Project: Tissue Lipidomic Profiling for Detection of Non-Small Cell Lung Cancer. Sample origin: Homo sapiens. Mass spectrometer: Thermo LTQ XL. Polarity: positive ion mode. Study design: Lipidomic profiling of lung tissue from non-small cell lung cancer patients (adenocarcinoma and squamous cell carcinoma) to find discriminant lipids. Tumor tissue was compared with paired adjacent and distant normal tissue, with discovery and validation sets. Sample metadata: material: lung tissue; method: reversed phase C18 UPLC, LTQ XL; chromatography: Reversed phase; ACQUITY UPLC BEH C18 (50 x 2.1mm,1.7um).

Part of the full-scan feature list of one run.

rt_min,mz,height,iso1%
1.66,564.5696,2.1e4,-
1.66,283.7540,1.9e4,-
1.66,863.7979,1.6e4,134
1.66,327.3379,1.1e4,-
1.66,582.5252,1.0e4,-
1.66,452.3139,1.0e4,-
1.66,140.8899,9.9e3,-
1.66,928.7750,9.5e3,-
1.66,693.5732,8.5e3,-
1.66,320.2358,8.4e3,-
1.66,550.3885,7.6e3,-
1.66,1222.0320,6.8e3,-
1.66,356.3529,6.4e3,-
1.66,199.1089,5.7e3,-
1.66,618.0394,4.8e3,-
1.70,1005.6893,2.6e4,-
1.70,563.5138,2.5e4,37
1.70,913.7560,2.1e4,70
1.70,282.2954,1.8e4,-
1.70,197.2497,1.7e4,-
1.70,647.5044,1.6e4,38
1.70,813.5005,1.5e4,-
1.70,272.2233,1.5e4,-
1.70,1147.9897,1.4e4,-
1.70,563.6055,1.2e4,-
1.70,199.1130,1.1e4,-
1.70,282.3046,7.5e3,-
1.70,563.6435,7.3e3,-
1.70,444.3630,7.1e3,-
1.70,532.2284,6.9e3,-
1.70,1200.0379,6.8e3,-
1.70,918.7465,6.7e3,72
1.70,282.2508,6.6e3,-
1.70,282.2539,5.0e3,-
1.70,410.2457,4.7e3,-
1.74,344.2628,2.2e4,-
1.74,964.6469,2.1e4,-
1.74,282.2920,1.7e4,-
1.74,682.5198,1.1e4,-
1.74,867.6437,9.4e3,-
